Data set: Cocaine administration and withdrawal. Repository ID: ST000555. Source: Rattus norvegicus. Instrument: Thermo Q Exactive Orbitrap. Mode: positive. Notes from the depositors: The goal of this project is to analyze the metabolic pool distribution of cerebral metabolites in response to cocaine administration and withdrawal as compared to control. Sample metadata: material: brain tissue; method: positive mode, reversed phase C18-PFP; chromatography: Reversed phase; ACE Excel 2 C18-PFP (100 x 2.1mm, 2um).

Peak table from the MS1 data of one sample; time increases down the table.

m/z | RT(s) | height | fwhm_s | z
883.1 | 39 | 4.8e4 | 4 | -
702.7 | 39 | 4.8e4 | 3 | -
808.8 | 39 | 4.7e4 | 3 | 1
992.0 | 39 | 4.6e4 | 2 | -
492.9 | 39 | 4.5e4 | 3 | -
828.3 | 39 | 4.5e4 | 2 | -
862.9 | 39 | 4.5e4 | 3 | -
584.5 | 39 | 4.5e4 | 3 | -
756.7 | 39 | 4.4e4 | 3 | -
591.8 | 39 | 4.4e4 | 3 | -
707.0 | 39 | 4.4e4 | 3 | -
754.7 | 39 | 4.3e4 | 3 | -
554.9 | 39 | 4.3e4 | 3 | -
687.7 | 39 | 4.2e4 | 5 | -
907.8 | 39 | 4.2e4 | 4 | -
944.4 | 39 | 4.1e4 | 2 | -
657.7 | 39 | 4.1e4 | 3 | -
894.8 | 39 | 4.0e4 | 3 | -
906.4 | 39 | 3.9e4 | 5 | -
540.1 | 39 | 3.9e4 | 5 | -
974.3 | 39 | 3.9e4 | 2 | -
733.3 | 39 | 3.9e4 | 3 | -
971.7 | 39 | 3.8e4 | 4 | -
922.8 | 39 | 3.8e4 | 3 | -
715.7 | 39 | 3.8e4 | 4 | -
789.1 | 39 | 3.7e4 | 3 | -
737.1 | 39 | 3.7e4 | 2 | -
909.4 | 39 | 3.7e4 | 2 | -
689.7 | 39 | 3.7e4 | 4 | -
711.2 | 39 | 3.6e4 | 5 | -
997.4 | 39 | 3.6e4 | 4 | -
790.0 | 39 | 3.6e4 | 3 | -
615.8 | 39 | 3.5e4 | 3 | -
722.4 | 39 | 3.3e4 | 2 | -
807.7 | 39 | 3.3e4 | 4 | -
978.4 | 39 | 3.3e4 | 5 | -
609.7 | 39 | 3.0e4 | 8 | -
318.2 | 39 | 1.2e5 | 1 | -
114.1 | 39 | 8.2e4 | 1 | -
315.9 | 39 | 6.5e4 | 3 | -
238.1 | 39 | 6.4e4 | 2 | -
873.5 | 39 | 6.1e4 | 4 | -
590.9 | 39 | 5.9e4 | 3 | -
880.1 | 39 | 5.9e4 | 2 | 1
833.4 | 39 | 5.8e4 | 3 | -
481.8 | 39 | 5.8e4 | 2 | -
805.1 | 39 | 5.8e4 | 2 | -
704.8 | 39 | 5.4e4 | 3 | -
976.8 | 39 | 5.4e4 | 3 | 1
872.2 | 39 | 5.3e4 | 3 | -
981.5 | 39 | 5.3e4 | 4 | -
847.9 | 39 | 5.3e4 | 3 | -
864.0 | 39 | 5.1e4 | 3 | 1
778.9 | 39 | 5.0e4 | 1 | -
844.2 | 39 | 4.6e4 | 4 | -
822.1 | 39 | 4.6e4 | 1 | -
853.6 | 39 | 4.4e4 | 3 | -
689.2 | 39 | 4.3e4 | 4 | -
999.7 | 39 | 4.3e4 | 2 | -
623.8 | 39 | 4.0e4 | 3 | -
734.1 | 39 | 4.0e4 | 3 | -
712.9 | 39 | 3.9e4 | 2 | -
829.9 | 39 | 3.9e4 | 4 | -
789.5 | 39 | 3.8e4 | 4 | -
752.9 | 39 | 3.7e4 | 4 | -
961.0 | 39 | 3.6e4 | 3 | -
718.2 | 39 | 3.2e4 | 3 | -
987.7 | 39 | 3.2e4 | 4 | -
635.0 | 39 | 3.1e4 | 5 | -
201.1 | 39 | 1.3e5 | 2 | -
449.7 | 39 | 1.1e5 | 1 | 1
680.7 | 39 | 9.6e4 | 3 | -
231.0 | 39 | 9.1e4 | 1 | -
962.5 | 39 | 9.0e4 | 2 | 1
523.9 | 39 | 8.1e4 | 3 | 1
627.6 | 39 | 7.6e4 | 2 | -
979.2 | 39 | 7.4e4 | 3 | -
539.7 | 39 | 6.9e4 | 2 | -
754.2 | 39 | 6.8e4 | 5 | -
983.8 | 39 | 6.4e4 | 4 | -
720.6 | 39 | 6.1e4 | 4 | 1
938.8 | 39 | 6.1e4 | 3 | -
466.0 | 39 | 6.1e4 | 2 | -
622.7 | 39 | 5.9e4 | 2 | -
613.2 | 39 | 5.8e4 | 2 | -
606.7 | 39 | 5.7e4 | 3 | -
108.0 | 39 | 5.4e4 | 1 | -
773.6 | 39 | 5.2e4 | 3 | -
702.1 | 39 | 5.2e4 | 3 | -
972.2 | 39 | 5.1e4 | 2 | -
976.0 | 39 | 5.0e4 | 3 | -
856.6 | 39 | 5.0e4 | 4 | -
558.5 | 39 | 4.6e4 | 5 | -
810.8 | 39 | 4.6e4 | 2 | -
895.9 | 39 | 4.5e4 | 4 | -
941.0 | 39 | 4.5e4 | 5 | -
645.8 | 39 | 4.4e4 | 4 | -
604.7 | 39 | 4.1e4 | 5 | -
888.3 | 39 | 4.0e4 | 3 | -
735.2 | 39 | 4.0e4 | 4 | -
726.4 | 39 | 4.0e4 | 2 | -
559.8 | 39 | 3.9e4 | 5 | -
912.9 | 39 | 3.8e4 | 2 | -
803.5 | 39 | 3.8e4 | 3 | -
539.0 | 39 | 3.7e4 | 3 | -
651.9 | 39 | 3.5e4 | 5 | -
534.3 | 39 | 3.4e4 | 3 | -
383.0 | 39 | 3.2e4 | 2 | -
517.0 | 39 | 3.1e4 | 2 | -
697.9 | 39 | 2.8e4 | 6 | -
329.2 | 40 | 1.2e5 | 2 | -
143.2 | 40 | 1.2e5 | 2 | -
215.1 | 40 | 1.0e5 | 2 | -
271.9 | 40 | 8.6e4 | 2 | -
340.9 | 40 | 8.1e4 | 2 | -
891.4 | 40 | 4.9e4 | 5 | -
741.8 | 40 | 4.7e4 | 2 | -
412.9 | 40 | 4.3e4 | 4 | -
398.2 | 40 | 4.1e4 | 2 | -
707.7 | 40 | 3.9e4 | 1 | -
771.1 | 40 | 3.4e4 | 2 | -
263.1 | 40 | 2.9e4 | 1 | -
130.1 | 40 | 1.1e5 | 2 | -
362.1 | 40 | 7.8e4 | 2 | -
276.2 | 40 | 4.9e4 | 2 | -
430.9 | 40 | 4.6e4 | 2 | -
353.0 | 40 | 4.3e4 | 2 | -
897.5 | 40 | 3.0e4 | 2 | -
272.9 | 40 | 1.1e5 | 2 | -
362.8 | 40 | 9.9e4 | 2 | -
269.9 | 40 | 7.9e4 | 2 | -
289.0 | 40 | 3.3e4 | 1 | -
487.7 | 40 | 2.8e4 | 1 | -
306.9 | 41 | 1.3e5 | 2 | -
294.8 | 41 | 8.9e4 | 2 | -
291.2 | 41 | 8.7e4 | 2 | -
299.8 | 41 | 7.9e4 | 2 | -
313.0 | 41 | 3.9e4 | 3 | -
207.2 | 41 | 8.0e4 | 1 | -
174.2 | 41 | 1.1e5 | 2 | -
332.0 | 41 | 9.5e4 | 3 | -
374.1 | 41 | 4.7e4 | 3 | -
188.0 | 42 | 1.1e5 | 3 | -
252.1 | 42 | 9.9e4 | 4 | 1
119.2 | 42 | 8.6e4 | 2 | -
187.3 | 42 | 7.4e4 | 3 | -
356.0 | 42 | 6.4e4 | 2 | -
220.0 | 42 | 5.4e4 | 3 | -
343.9 | 42 | 3.6e4 | 3 | -
226.0 | 42 | 3.5e4 | 3 | -
177.2 | 42 | 2.9e4 | 3 | -
374.9 | 42 | 9.4e4 | 2 | -
378.1 | 42 | 7.9e4 | 3 | 1
481.8 | 42 | 5.6e4 | 2 | -
368.8 | 42 | 3.7e4 | 2 | -
345.8 | 42 | 3.4e4 | 2 | -
320.0 | 42 | 2.8e4 | 2 | -
181.0 | 43 | 1.1e5 | 4 | -
383.8 | 43 | 9.2e4 | 2 | 1
458.6 | 43 | 8.9e4 | 2 | -
352.9 | 43 | 7.7e4 | 2 | 1
261.0 | 43 | 7.7e4 | 3 | -
145.2 | 43 | 7.6e4 | 4 | -
432.6 | 43 | 6.3e4 | 3 | -
268.1 | 43 | 6.0e4 | 2 | -
471.9 | 43 | 5.2e4 | 3 | -
489.8 | 43 | 5.1e4 | 2 | -
376.1 | 43 | 4.7e4 | 3 | -
376.8 | 43 | 4.6e4 | 3 | -
213.0 | 43 | 4.5e4 | 5 | -
197.0 | 43 | 1.2e5 | 3 | -
304.2 | 43 | 1.0e5 | 2 | 1
159.2 | 43 | 8.9e4 | 2 | -
627.1 | 43 | 4.8e4 | 2 | -
262.1 | 43 | 4.3e4 | 3 | -
101.3 | 43 | 4.0e4 | 5 | -
115.2 | 43 | 3.4e4 | 2 | -
344.9 | 43 | 3.2e4 | 3 | -
529.7 | 43 | 1.1e5 | 2 | 1
282.9 | 43 | 8.7e4 | 3 | 1
522.6 | 43 | 8.4e4 | 2 | 1
774.6 | 43 | 6.8e4 | 3 | -
152.2 | 43 | 6.4e4 | 3 | -
129.2 | 43 | 4.2e4 | 2 | -
179.2 | 43 | 4.1e4 | 3 | -
135.1 | 43 | 3.4e4 | 3 | -
612.5 | 43 | 3.3e4 | 1 | -
676.5 | 43 | 3.3e4 | 2 | -
601.6 | 43 | 3.2e4 | 2 | -
233.0 | 43 | 3.2e4 | 5 | -
620.4 | 43 | 3.0e4 | 2 | -
175.2 | 44 | 1.3e5 | 2 | -
282.1 | 44 | 9.5e4 | 3 | -
196.0 | 44 | 7.0e4 | 3 | -
698.9 | 44 | 4.9e4 | 2 | -
797.0 | 44 | 4.1e4 | 3 | -
265.0 | 44 | 3.9e4 | 2 | -
402.9 | 44 | 3.9e4 | 2 | -
880.7 | 44 | 3.4e4 | 5 | -
954.4 | 44 | 3.0e4 | 4 | -
328.2 | 44 | 6.7e4 | 3 | -
272.2 | 44 | 6.3e4 | 2 | -
446.0 | 44 | 6.1e4 | 3 | 1
667.0 | 44 | 4.9e4 | 2 | 1
270.9 | 44 | 3.6e4 | 4 | -
301.5 | 44 | 3.4e4 | 2 | -
539.6 | 44 | 3.2e4 | 4 | -
207.2 | 44 | 8.1e4 | 3 | -
342.2 | 44 | 8.0e4 | 3 | -
455.0 | 44 | 6.5e4 | 2 | -
702.0 | 44 | 5.4e4 | 2 | 1
796.6 | 44 | 4.8e4 | 2 | -
612.2 | 44 | 4.8e4 | 2 | 1
157.2 | 44 | 4.5e4 | 3 | -
954.6 | 44 | 3.8e4 | 4 | -
741.5 | 44 | 2.8e4 | 4 | -
336.9 | 45 | 1.3e5 | 2 | 1
213.8 | 45 | 9.2e4 | 2 | -
176.0 | 45 | 8.2e4 | 3 | -
799.2 | 45 | 5.1e4 | 1 | -
288.9 | 45 | 4.0e4 | 2 | -
239.1 | 45 | 3.5e4 | 3 | -
943.7 | 45 | 3.5e4 | 3 | -
302.9 | 45 | 3.3e4 | 2 | -
230.4 | 45 | 1.4e5 | 4 | -
287.9 | 45 | 1.0e5 | 3 | -
450.0 | 45 | 4.1e4 | 2 | -
457.2 | 45 | 3.8e4 | 3 | -
944.7 | 45 | 3.8e4 | 3 | 1
416.9 | 46 | 4.2e4 | 3 | -
620.0 | 46 | 2.9e4 | 2 | -
676.9 | 46 | 6.8e4 | 5 | 1
301.9 | 47 | 1.3e5 | 5 | -
190.0 | 47 | 1.3e5 | 2 | -
95.2 | 47 | 6.6e4 | 10 | 1
247.1 | 47 | 6.1e4 | 3 | -
161.2 | 47 | 5.5e4 | 3 | -
266.1 | 47 | 6.1e4 | 3 | -
235.2 | 47 | 5.5e4 | 2 | -
369.9 | 47 | 5.5e4 | 2 | -
276.2 | 47 | 4.7e4 | 2 | -
137.2 | 47 | 3.8e4 | 3 | -
113.1 | 47 | 3.1e4 | 15 | -
596.9 | 47 | 2.8e4 | 2 | 1
352.3 | 47 | 2.8e4 | 3 | -
198.1 | 48 | 1.2e5 | 4 | -
426.9 | 48 | 1.0e5 | 2 | 1
525.7 | 48 | 1.3e5 | 2 | 1
606.6 | 48 | 1.0e5 | 2 | 1
555.7 | 48 | 4.4e4 | 3 | 1
805.8 | 48 | 3.2e4 | 5 | 1
775.7 | 49 | 1.1e5 | 2 | 1
856.1 | 49 | 4.2e4 | 2 | -
856.8 | 49 | 4.0e4 | 2 | 1
171.1 | 49 | 3.9e4 | 12 | -
757.9 | 49 | 7.1e4 | 2 | -
486.0 | 49 | 8.1e4 | 2 | -
325.0 | 49 | 6.5e4 | 2 | 1
678.9 | 49 | 5.4e4 | 3 | 1
990.8 | 49 | 4.8e4 | 2 | 1
503.9 | 50 | 1.0e5 | 2 | -
203.1 | 50 | 8.9e4 | 2 | -
238.1 | 50 | 5.8e4 | 5 | -
311.2 | 50 | 3.0e4 | 2 | 1
342.8 | 50 | 3.6e4 | 2 | -
306.1 | 51 | 5.7e4 | 2 | -
360.2 | 51 | 4.9e4 | 2 | 1
123.1 | 51 | 9.1e4 | 2 | -
189.2 | 51 | 3.6e4 | 3 | -
212.2 | 51 | 6.1e4 | 2 | -
184.4 | 52 | 4.9e4 | 7 | -
168.1 | 52 | 1.0e5 | 2 | -
295.1 | 52 | 9.2e4 | 2 | 1
196.1 | 52 | 3.1e4 | 4 | -
351.2 | 53 | 3.8e4 | 2 | 1
129.2 | 53 | 8.8e4 | 2 | -
130.1 | 53 | 6.9e4 | 2 | -
322.0 | 53 | 2.9e4 | 3 | 1
683.3 | 54 | 1.3e5 | 2 | -
764.7 | 54 | 9.4e4 | 3 | 1
648.7 | 54 | 8.1e4 | 2 | 1
853.7 | 54 | 3.6e4 | 2 | 1
760.4 | 54 | 3.2e4 | 2 | 1
267.1 | 55 | 7.6e4 | 2 | -
143.1 | 55 | 6.3e4 | 3 | -
249.1 | 55 | 8.4e4 | 2 | 1
212.2 | 55 | 4.7e4 | 2 | -
514.8 | 56 | 2.9e4 | 2 | 1
148.1 | 56 | 5.3e4 | 3 | -
194.2 | 56 | 2.8e4 | 4 | -
256.3 | 57 | 6.3e4 | 2 | -
648.8 | 57 | 5.0e4 | 3 | -
141.2 | 57 | 3.8e4 | 2 | -
224.1 | 57 | 3.0e4 | 3 | -
231.0 | 57 | 2.9e4 | 5 | -
154.2 | 57 | 7.9e4 | 2 | -
683.4 | 57 | 7.5e4 | 2 | -
348.2 | 57 | 3.7e4 | 2 | 1
208.1 | 57 | 2.9e4 | 3 | -
456.1 | 57 | 2.9e4 | 3 | 1
739.4 | 57 | 2.8e4 | 2 | -
207.1 | 57 | 8.3e4 | 2 | -
534.1 | 58 | 5.6e4 | 2 | -
233.1 | 58 | 3.9e4 | 4 | -
304.9 | 58 | 3.7e4 | 2 | -
209.2 | 59 | 6.5e4 | 3 | -
521.8 | 59 | 3.5e4 | 2 | -
360.6 | 59 | 1.3e5 | 2 | 1
318.9 | 59 | 5.0e4 | 3 | -
401.8 | 59 | 3.1e4 | 3 | -
158.4 | 59 | 4.3e4 | 2 | -
319.0 | 59 | 2.9e4 | 5 | -
311.9 | 60 | 1.3e5 | 2 | 1
212.1 | 60 | 7.9e4 | 2 | -
425.1 | 60 | 3.3e4 | 2 | 1
265.1 | 60 | 6.8e4 | 2 | -
157.2 | 60 | 5.9e4 | 3 | -
194.9 | 60 | 4.4e4 | 4 | -
219.1 | 61 | 6.0e4 | 3 | -
926.7 | 61 | 4.4e4 | 6 | -
882.0 | 62 | 5.5e4 | 5 | 1
837.5 | 62 | 5.2e4 | 2 | 1
217.1 | 62 | 9.3e4 | 3 | -
148.1 | 62 | 6.9e4 | 3 | -
113.1 | 63 | 1.3e5 | 2 | -
104.2 | 63 | 8.7e4 | 3 | -
245.1 | 63 | 5.7e4 | 2 | -
856.3 | 63 | 3.5e4 | 3 | -
810.8 | 63 | 1.0e5 | 4 | 1
856.5 | 63 | 3.9e4 | 3 | -
855.7 | 63 | 3.4e4 | 3 | -
164.1 | 64 | 2.9e4 | 6 | -
180.1 | 64 | 4.5e4 | 7 | -
837.8 | 64 | 4.0e4 | 3 | -
162.3 | 64 | 2.9e4 | 8 | -
256.2 | 65 | 1.3e5 | 2 | 1
168.1 | 65 | 1.1e5 | 2 | -
182.0 | 65 | 3.9e4 | 8 | -
324.1 | 65 | 5.9e4 | 2 | 1
666.3 | 65 | 4.9e4 | 3 | -
251.1 | 65 | 3.5e4 | 2 | -
230.0 | 65 | 3.3e4 | 2 | -
503.2 | 65 | 3.2e4 | 4 | -
338.8 | 66 | 1.3e5 | 2 | 1
203.2 | 66 | 9.7e4 | 2 | -
167.0 | 66 | 7.3e4 | 3 | -
192.2 | 66 | 5.9e4 | 2 | -
332.1 | 66 | 3.8e4 | 3 | -
261.9 | 66 | 3.8e4 | 3 | -
117.2 | 66 | 3.9e4 | 6 | -
921.7 | 66 | 3.1e4 | 3 | -
186.1 | 67 | 8.4e4 | 7 | -
186.9 | 67 | 5.7e4 | 3 | -
927.8 | 67 | 4.6e4 | 1 | 1
371.1 | 67 | 4.1e4 | 2 | -
919.3 | 67 | 4.1e4 | 3 | -
201.1 | 67 | 3.6e4 | 22 | -
843.2 | 67 | 3.6e4 | 2 | -
176.1 | 67 | 1.0e5 | 2 | -
840.1 | 67 | 6.1e4 | 2 | -
925.4 | 67 | 3.8e4 | 3 | -
932.8 | 67 | 3.8e4 | 2 | -
756.2 | 67 | 3.3e4 | 3 | -
840.6 | 67 | 7.0e4 | 2 | 1
924.5 | 67 | 3.7e4 | 3 | -
349.8 | 68 | 1.2e5 | 1 | 1
107.2 | 68 | 8.4e4 | 2 | -
327.9 | 68 | 6.8e4 | 2 | 1
304.0 | 68 | 6.1e4 | 3 | -
136.2 | 68 | 5.9e4 | 2 | -
213.0 | 68 | 3.5e4 | 3 | -
823.5 | 68 | 3.2e4 | 1 | -
824.3 | 68 | 3.0e4 | 1 | 1
908.5 | 68 | 3.0e4 | 2 | 1
868.5 | 68 | 5.2e4 | 1 | -
534.6 | 68 | 4.8e4 | 2 | 1
700.2 | 68 | 4.2e4 | 1 | -
923.4 | 68 | 3.9e4 | 2 | -
953.7 | 68 | 3.0e4 | 1 | 1
365.1 | 68 | 2.8e4 | 3 | -
365.6 | 68 | 1.3e5 | 2 | -
196.1 | 68 | 9.3e4 | 2 | -
945.1 | 68 | 9.0e4 | 2 | -
372.8 | 68 | 7.2e4 | 2 | -
861.2 | 68 | 5.5e4 | 2 | -
301.8 | 68 | 5.2e4 | 4 | -
862.1 | 68 | 5.0e4 | 2 | 1
392.9 | 68 | 3.7e4 | 2 | -
860.6 | 68 | 3.4e4 | 2 | -
289.7 | 68 | 2.9e4 | 2 | -
345.7 | 69 | 8.3e4 | 2 | 1
286.1 | 69 | 5.3e4 | 2 | -
858.2 | 69 | 4.1e4 | 2 | 1
261.2 | 69 | 6.8e4 | 2 | -
250.2 | 69 | 6.3e4 | 2 | 1
215.2 | 69 | 5.5e4 | 2 | -
344.0 | 69 | 4.9e4 | 2 | -
262.2 | 69 | 4.5e4 | 2 | 1
172.1 | 69 | 3.3e4 | 3 | -
415.8 | 69 | 3.1e4 | 3 | -
